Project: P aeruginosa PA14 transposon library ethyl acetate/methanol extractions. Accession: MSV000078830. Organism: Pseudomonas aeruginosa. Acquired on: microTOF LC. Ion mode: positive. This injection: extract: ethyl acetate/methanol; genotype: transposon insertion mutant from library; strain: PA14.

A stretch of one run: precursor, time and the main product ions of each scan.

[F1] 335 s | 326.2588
	172.0746|100
	159.0714|87
	184.0756|73
	186.0881|51
	185.0851|39
	227.0901|37
	198.0865|26
	190.0331|25
	175.0214|23
	163.0813|22
	146.0275|21
	203.0904|21
	263.1361|20
	234.0840|19
	245.0937|19
	227.1825|19
	173.0789|18
	279.0654|18
	231.0803|17
	158.9967|17
	131.0001|16
	170.9973|16
	95.0832|15
	185.0089|15
	187.0990|15
	191.0305|15
	203.0177|15
	222.1098|14
	160.0755|13
	324.2795|13
	213.0841|12

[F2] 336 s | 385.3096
	324.3242|100
	153.1283|22
	161.1354|22
	135.1187|18
	91.0558|15
	325.3310|15
	137.1323|12
	171.1387|12
	222.9270|10
	119.0893|9
	326.3367|9
	81.0714|7
	107.0868|7
	109.0991|7
	154.1316|7
	79.0543|7
	83.0883|7
	95.0831|7
	101.0214|7
	229.0786|7
	267.2564|6
	111.1143|6
	73.0307|6
	112.1177|6
	179.1507|6
	93.0739|6
	383.2092|6
	99.0706|5
	152.0811|5
	180.1769|5
	163.1402|5
	383.3571|4
	97.0697|4
	136.1265|4
	138.1418|4
	299.2873|4

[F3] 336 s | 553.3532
	357.1870|100
	407.2782|76
	211.1326|48
	408.2806|34
	409.2936|23
	169.0495|16
	212.1408|14
	358.1892|12
	187.0563|11
	317.1221|8
	409.1779|8
	536.3365|6
	183.0027|5
	287.9617|5
	507.2870|5
	123.1123|5
	71.0508|4
	245.1107|4
	263.1253|4
	313.1315|4
	253.1107|4
	138.1343|4
	360.1953|4
	393.3952|4
	410.3044|4
	217.1221|4
	356.1663|4
	201.0062|4
	245.0334|4
	334.2134|4
	214.1457|4
	279.1927|4
	171.1470|4
	286.1582|4
	533.7072|4
	236.1066|3

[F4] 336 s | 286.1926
	175.0652|100
	186.0576|66
	146.0601|26
	174.0555|21
	200.0758|20
	188.0753|20
	202.0839|15
	184.0768|11
	201.0705|10
	284.3385|9
	147.0716|9
	187.0554|8
	97.1011|8
	120.0481|8
	176.0685|7
	130.0750|7
	159.0664|6
	162.0570|6
	189.0795|6
	215.0981|6
	182.0555|6
	216.0996|5
	161.0444|5
	172.0739|5
	173.0870|5
	199.0591|5
	158.0655|5
	148.0755|4
	165.0977|4
	230.0250|4

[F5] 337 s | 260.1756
	175.0669|100
	189.0795|58
	146.0581|46
	186.0518|45
	147.0666|42
	176.0683|41
	199.8332|26
	173.0786|25
	172.0822|24
	104.0482|21
	231.1284|20
	216.0621|18
	187.0690|16
	153.0652|15
	188.0729|14

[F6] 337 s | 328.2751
	326.2468|100
	159.0700|16
	172.0776|13
	184.0777|8
	185.0875|8
	186.0939|7
	161.1253|6
	187.0254|6
	326.3799|5
	252.0876|5
	160.0717|5
	175.0632|5
	203.0957|4
	153.1362|4
	209.0943|4
	227.0956|4
	229.1365|4
	255.1225|4
	198.0890|4
	233.0705|4
	111.0472|4
	203.0174|4
	283.1364|4
	149.0621|3
	216.0621|3
	242.1484|3
	221.1131|3
	307.2234|3
	173.0813|3

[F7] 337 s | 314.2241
	175.0640|100
	186.0539|42
	188.0779|34
	159.0688|29
	176.0683|29
	146.0644|24
	183.2270|20
	265.2906|19
	226.0882|17
	155.0827|16
	153.0652|16
	260.0327|16
	174.0500|14
	117.0709|13
	312.2323|12
	124.0830|10
	263.3011|10
	166.9949|9
	269.1353|9
	199.0770|8
	162.0611|7

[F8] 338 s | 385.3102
	324.3282|100
	325.3361|27
	153.1315|22
	133.1031|14
	161.1355|11
	149.0932|7
	81.0694|7
	138.1342|7
	203.0173|7
	382.3585|7
	73.0306|7
	199.1039|7
	83.0825|6
	109.0702|6
	155.1461|6
	170.2060|6
	249.2517|6
	343.2169|6
	97.0748|6
	368.3090|6
	95.0892|5
	121.0909|5
	79.0543|5
	181.1449|5
	137.1304|5
	171.1386|5
	288.2104|5
	180.1512|4
	365.3425|4
	383.3081|3

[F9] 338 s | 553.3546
	357.1876|100
	407.2742|94
	211.1324|42
	409.2911|27
	385.2286|19
	187.0581|16
	358.1869|14
	408.2825|12
	313.1025|7
	410.2816|7
	383.1966|6
	135.1170|6
	318.2012|6
	177.0082|6
	269.1979|6
	107.0933|5
	281.9899|5
	329.2100|5
	95.0892|5
	197.0318|5
	245.0993|5
	228.2207|5
	271.1151|5
	291.1612|5
	301.1368|5
	437.2274|5
	171.1363|5
	212.1357|5
	307.1451|5
	181.1535|4
	286.1842|4
	237.1207|4
	359.2039|4
	239.1622|4
	299.1438|4
	373.1567|4

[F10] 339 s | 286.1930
	175.0646|100
	186.0559|79
	188.0776|57
	146.0657|46
	187.0605|25
	176.0732|21
	174.0545|19
	284.3249|19
	189.0761|18
	159.0704|16
	147.0708|14
	158.0654|12
	201.0784|11
	202.0809|10
	200.0722|10
	270.1819|10
	203.0627|8
	248.1561|8
	130.0677|7
	196.0845|7
	212.0799|7
	233.2164|6
	172.0905|6
	261.0614|6
	185.8809|5

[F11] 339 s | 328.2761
	326.2498|100
	159.0707|34
	172.0807|22
	173.0869|16
	184.0759|16
	160.0937|14
	186.0941|12
	162.0560|10
	185.0085|9
	185.0825|8
	203.0205|8
	226.0785|8
	326.3766|8
	199.0974|8
	273.1234|8
	110.9800|8
	153.0257|8
	168.0756|8
	186.2156|8
	209.0832|7
	174.0863|7
	215.0571|7
	312.2487|7
	235.1085|7
	198.1158|7
	239.1129|6
	271.1347|6
	246.1120|6
	290.2049|6
	203.1081|5
	214.0897|5
	227.1032|5

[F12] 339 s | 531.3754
	153.1287|100
	181.1591|82
	171.1380|56
	135.1208|51
	163.1504|28
	179.1450|21
	161.1391|20
	137.1355|15
	136.1190|14
	199.1715|14
	111.0843|12
	155.1429|11
	81.0676|9
	83.0883|9
	121.1119|8
	110.1088|8
	156.1529|8
	229.1557|8
	200.1635|7
	95.0864|7
	125.1267|7
	173.1373|7
	97.0634|6
	139.1098|6
	435.1958|6
	528.3312|6
	107.0867|6
	239.1326|6
	79.0599|6
	93.0739|6
	122.9355|5
	197.1660|5
	154.1345|5
	180.1512|5
	315.2180|5
	106.0734|5

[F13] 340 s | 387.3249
	324.3283|100
	153.1321|32
	135.1171|30
	325.3260|25
	163.1526|16
	109.1080|13
	181.1565|11
	291.9887|10
	79.0543|9
	113.1052|8
	84.0965|8
	97.0635|8
	108.0917|8
	171.1418|8
	274.1992|8
	286.1800|8
	119.0864|7
	107.0868|6
	98.0708|6
	124.1186|6
	198.1699|6
	267.2774|6
	271.1469|6
	324.6924|5
	384.3458|5
	326.3024|5
	328.0664|5
	277.1412|5
	313.2523|5

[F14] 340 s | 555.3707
	409.2945|100
	211.1307|66
	357.1901|54
	553.3292|48
	385.2207|25
	410.2989|18
	407.2721|17
	239.1648|15
	212.1359|14
	169.0493|10
	123.1123|9
	314.0990|9
	358.1952|8
	237.1429|8
	474.9308|8
	187.0568|8
	408.2743|8
	226.2609|7
	365.1358|7
	471.0079|7
	214.0806|7
	354.3404|6
	144.1081|6
	286.1800|6
	384.2161|6
	383.2036|6
	275.1182|6
	240.1690|6
	493.3018|6
	535.3239|6
	300.1040|5
	329.1178|5
	338.0935|5
	386.2224|5
	481.3979|5
	326.1067|5

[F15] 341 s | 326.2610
	184.0805|100
	186.0910|77
	159.0714|47
	274.1464|33
	172.0797|33
	185.0840|31
	173.0858|25
	160.0816|21
	98.9755|20
	245.1068|18
	168.0841|18
	183.0546|15
	187.0924|15
	229.1107|13
	117.0779|11
	212.1115|11
	273.1342|11
	157.0735|10
	200.1037|10
	263.1255|10
	186.2274|10
	203.0266|9
	312.1927|9

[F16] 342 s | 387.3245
	324.3291|100
	325.3260|38
	135.1179|18
	153.1290|17
	163.1521|13
	95.1018|12
	93.0715|11
	157.1135|10
	384.3533|10
	107.0869|9
	368.3829|8
	83.0914|8
	347.2494|8
	181.1559|8
	299.1222|7
	155.9572|7
	121.1051|7
	188.1168|7
	295.1887|7
	296.3022|7
	69.0717|6
	111.1212|6
	274.1570|6
	301.9399|6
	353.1417|6
	365.2334|5
	138.1344|5
	162.1302|5
	273.0289|5

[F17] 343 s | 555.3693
	409.2892|100
	211.1327|71
	357.1880|48
	385.2188|39
	239.1625|32
	410.2936|24
	187.0623|13
	313.1007|11
	411.2032|10
	212.1301|9
	451.2523|8
	358.1980|8
	553.3253|8
	181.1598|7
	411.3195|7
	270.1718|6
	160.0753|6
	227.1009|6
	359.1802|6
	84.0849|6
	97.0635|6
	257.1732|6
	427.2680|6
	281.1240|5
	324.2218|5
	391.1611|5
	480.2660|5
	260.1666|5
	317.1338|5
	412.2120|5
	535.3054|5
	303.1151|5
	552.5574|5
	184.0823|4
	276.1659|4
	395.2055|4

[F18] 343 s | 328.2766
	326.2488|100
	159.0707|76
	172.0785|58
	184.0772|48
	186.0882|20
	185.0835|19
	255.1329|18
	173.0856|18
	183.0719|14
	245.1105|14
	168.0841|14
	120.0483|11
	221.0469|11
	221.1133|10
	158.0576|10
	273.1399|10
	146.0659|9
	256.1826|9
	326.3816|9
	200.1038|8
	198.0982|7
	239.1921|7
	186.2245|7
	95.0894|6
	123.1195|6
	187.0954|6
	202.1195|6
	291.1616|6
	209.1019|6
	217.1035|6
	325.3246|6
	326.1413|6
	308.2188|5
	310.3486|5
	149.0779|5

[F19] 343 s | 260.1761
	175.0650|100
	146.0582|49
	187.0605|31
	159.0722|20
	201.0787|18
	186.0560|17
	145.9196|16
	180.9565|16
	189.0797|16
	172.0740|15
	147.0603|14
	258.1861|14

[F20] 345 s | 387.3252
	324.3272|100
	325.3277|28
	163.1529|19
	109.1015|17
	182.1612|14
	153.1273|13
	154.1309|11
	181.1586|11
	93.0742|11
	95.0833|10
	346.2530|9
	111.1193|9
	196.1476|9
	85.1050|8
	384.3787|8
	79.0488|8
	135.1224|8
	115.0730|7
	171.1391|7
	83.0886|6
	125.0936|6
	326.3260|6
	81.0676|6
	97.1077|6
	267.1737|5
	131.0002|5
	352.1967|5
	359.2774|5
	112.0910|4

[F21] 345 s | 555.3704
	409.2914|100
	357.1895|69
	385.2218|68
	211.1322|64
	239.1636|31
	410.2943|24
	212.1380|16
	553.3316|14
	169.0474|12
	358.1906|12
	535.3380|11
	411.2039|10
	313.0966|8
	465.2487|8
	301.1434|8
	102.0878|8
	311.1693|8
	386.2169|7
	351.1209|7
	365.2462|7
	423.1941|7
	187.0611|6
	229.1467|6
	253.1620|6
	273.1874|6
	334.1677|6
	314.0939|5
	354.2331|5
	359.1981|5
	300.1046|5
	553.5133|5
	85.0345|5
	270.1931|5
	381.1725|5
	407.2583|5
	281.1244|5

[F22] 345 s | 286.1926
	186.0574|100
	175.0650|97
	188.0723|77
	146.0584|23
	174.0576|20
	202.0896|17
	147.0682|17
	132.0821|16
	187.0608|14
	199.0898|14
	244.1269|13
	162.0574|11
	258.1456|11
	284.2214|11
	198.0895|10
	208.1080|10
	155.0751|10
	200.0798|10
	230.1223|10
	217.1132|9
	159.0611|9
	189.0788|8
	214.1215|8
	201.0790|7

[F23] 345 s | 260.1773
	176.0680|100
	175.0648|73
	201.0790|61
	188.0640|56
	147.0693|47
	245.1799|39
	148.0836|32
	202.0926|30
	189.0624|29
	133.0508|28
	162.0493|27
	209.8864|26
	174.0616|25
	146.0661|24
	187.0433|24
	200.1131|21
	163.0570|20

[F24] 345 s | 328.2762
	326.2475|100
	172.0781|62
	159.0707|61
	184.0826|30
	186.1031|29
	214.0437|29
	212.0806|28
	255.1232|28
	190.0365|26
	175.0515|24
	232.0990|24
	204.0636|24
	291.1512|24
	231.1386|22
	209.1206|20
	270.0779|20
	263.1260|19
	178.0533|18
	202.1107|18
	173.0120|17
	185.0958|17
	207.0519|17
	326.3654|15
	273.1294|12

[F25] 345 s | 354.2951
	172.0753|100
	159.0692|80
	229.1371|45
	352.2657|44
	186.0929|43
	214.1183|41
	209.0838|32
	173.0791|31
	324.3601|30
	215.0239|27
	200.1131|26
	231.1774|26
	212.1084|25
	206.0259|24
	304.8714|22
	227.0482|20
	254.2280|20

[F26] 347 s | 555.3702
	409.2911|100
	211.1325|76
	357.1897|72
	385.2225|34
	239.1640|33
	410.2942|31
	187.0626|19
	191.0217|17
	212.1332|16
	359.2047|13
	358.1930|12
	240.1377|9
	339.1226|9
	412.3029|9
	275.1079|8
	411.2745|8
	467.2946|8
	387.2256|8
	519.2697|8
	299.1996|7
	401.2093|7
	537.3514|7
	269.1671|7
	335.2286|7
	347.2378|7
	310.2098|7
	198.1432|6
	355.3494|6
	363.2266|6
	320.9251|6
	245.0438|6
	286.1803|6
	407.2580|6
	210.0155|6
	264.1255|6
	317.1340|6

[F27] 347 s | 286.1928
	175.0678|100
	188.0721|67
	186.0573|65
	147.0678|22
	202.0834|21
	146.0653|20
	189.0789|15
	187.0668|14
	174.0599|14
	201.0837|13
	172.0742|10
	105.0455|10
	159.0690|9
	199.0594|9
	171.0723|9
	200.0748|8
	270.1825|8
	246.1825|8
	249.1517|8
	184.0825|7
	214.1647|7
	207.1159|6
	212.0804|6
	284.3354|4

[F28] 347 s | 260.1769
	175.0641|100
	186.0562|20
	258.1454|20
	144.0777|14
	245.1703|14
	246.1125|12
	119.0796|11
	189.0838|10
	188.0708|10
	147.0689|9
	159.0771|9
	120.0833|9
	205.1484|8
	202.0834|8
	176.0610|7
	206.0807|7

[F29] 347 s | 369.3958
	324.3285|100
	325.3372|30
	128.0550|7
	159.0690|6
	188.0645|6
	256.9282|5
	353.3936|5
	142.1607|5
	210.1356|4
	367.2342|4
	299.1886|4
	324.7549|3

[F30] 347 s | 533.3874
	153.1309|100
	181.1604|82
	171.1390|62
	199.1703|54
	182.1676|44
	135.1171|35
	163.1513|27
	83.0868|13
	121.0982|11
	189.1429|9
	69.0717|9
	164.1499|8
	107.0844|8
	211.1439|7
	111.0706|7
	143.1108|6
	172.1243|6
	311.2478|6
	123.1229|6
	154.1240|6
	97.1013|5
	248.2068|5
	95.0871|5
	109.1081|5
	177.1358|5
	477.2121|4
	98.0709|4
	161.1336|4
	257.1938|4
	329.0257|4
	112.0909|4
	219.1370|4
	259.1500|4
	294.1495|4
	299.1996|4
	93.0716|4

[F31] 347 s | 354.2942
	172.0759|100
	338.3517|35
	159.0851|29
	198.0946|27
	158.0658|25
	271.0737|23
	301.2981|22
	121.0701|21
	312.2382|21
	352.2702|21
	96.0803|17
	199.1235|17
	228.1442|17
	259.1910|17
	242.1570|16
	124.0833|15
	257.1938|15
	175.0720|14
	302.9200|14

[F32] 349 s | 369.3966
	324.3268|100
	325.3337|11
	219.1560|6
	366.3188|4
	352.2803|4
	183.0635|4
	260.1669|4
	326.3314|4
	159.0771|3
	86.1016|3
	291.1185|3
	153.1286|3
	162.0655|3
	179.0583|3

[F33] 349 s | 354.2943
	159.0739|100
	172.0822|83
	352.2589|82
	81.0676|39
	189.1763|35
	240.1496|35
	158.0658|30
	94.0791|28
	148.1301|28
	286.1158|27
	173.0822|26
	324.3141|23
	217.0381|22
	254.1568|21

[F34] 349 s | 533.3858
	153.1298|100
	181.1610|100
	163.1512|52
	199.1715|46
	171.1385|39
	135.1187|20
	154.1320|17
	97.1016|13
	182.1642|11
	164.1547|9
	83.0857|8
	95.0861|7
	172.1510|6
	69.0717|5
	200.1753|5
	363.1781|5
	107.0870|5
	115.0798|5
	139.1125|4
	207.1436|4
	158.1700|4
	124.1188|4
	89.0600|3
	111.0462|3
	189.8607|3
	157.1217|3
	169.1023|3
	136.1166|3
	161.1418|3
	189.1539|3
	109.1065|3
	110.1024|3
	223.1274|3
	285.1678|3
	343.2823|3
	81.0733|3

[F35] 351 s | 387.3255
	324.3303|100
	163.1499|34
	181.1642|33
	135.1189|28
	97.0978|26
	153.1332|25
	325.3342|19
	93.0729|12
	69.0718|10
	83.0875|10
	199.1730|8
	115.0799|6
	191.0926|6
	81.0707|6
	136.1270|6
	175.1229|6
	111.1148|6
	119.0902|6
	80.0608|6
	101.0602|6
	171.1310|6
	251.1684|6
	122.1105|6
	95.0959|5
	198.1077|5
	348.2250|5
	164.1580|4
	273.0297|4
	107.0892|4
	346.2059|4
	121.1019|4
	267.2782|4
	118.1358|4
	154.1362|4

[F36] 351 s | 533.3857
	181.1597|100
	153.1300|100
	163.1504|74
	135.1180|55
	171.1403|55
	199.1722|51
	164.1541|15
	97.0706|13
	182.1657|12
	111.0873|12
	107.0853|10
	83.0873|9
	172.1436|8
	121.1044|7
	69.0712|6
	154.1340|5
	81.0718|5
	125.0919|5
	93.0715|4
	189.1463|4
	217.1886|4
	200.1725|4
	123.1198|3
	270.1725|3
	71.0510|3
	300.1933|3
	109.0998|3
	86.0426|3
	139.1149|3
	512.3693|3
	153.9423|3
	137.1389|3
	95.0915|2
	197.9731|2
	96.0901|2
	153.0634|2

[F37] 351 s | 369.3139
	324.3274|100
	325.3302|15
	221.0570|8
	100.1141|6
	172.0745|5
	142.1641|5
	267.2678|5
	326.3318|5
	204.0275|4
	256.1895|4
	255.2355|4
	123.1269|4

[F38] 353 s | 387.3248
	324.3284|100
	325.3325|26
	81.0676|22
	109.1036|12
	181.1649|11
	163.1575|11
	153.1252|9
	183.1670|8
	384.3714|8
	171.1421|7
	347.2381|7
	67.0579|7
	182.1591|7
	93.0741|6
	128.0912|6
	201.1604|6
	357.9497|6
	135.1099|6

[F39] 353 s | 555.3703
	409.2937|100
	357.1864|55
	211.1310|33
	385.2191|26
	340.3246|23
	410.3013|17
	169.0468|11
	239.1716|10
	187.0546|9
	270.1826|9
	212.1283|9
	358.1818|8
	123.1196|7
	217.1978|6
	327.1094|6
	301.1171|6
	341.3093|6
	393.4467|6
	258.1558|5
	286.1805|5
	325.2216|5
	360.3656|5
	194.0998|5
	198.0985|5
	241.1780|5
	306.1972|5
	287.1562|4
	395.3582|4
	159.0691|4
	161.1418|4
	296.2085|4
	301.2098|4
	240.1595|4
	497.2461|4
	284.2751|4
	333.9812|4

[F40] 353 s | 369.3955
	324.3278|100
	325.3278|31
	146.0862|8
	201.0790|7
	175.0598|7
	230.1513|6
	86.0957|6
	253.1925|6
	203.1178|5
	326.3338|5
	297.2955|4
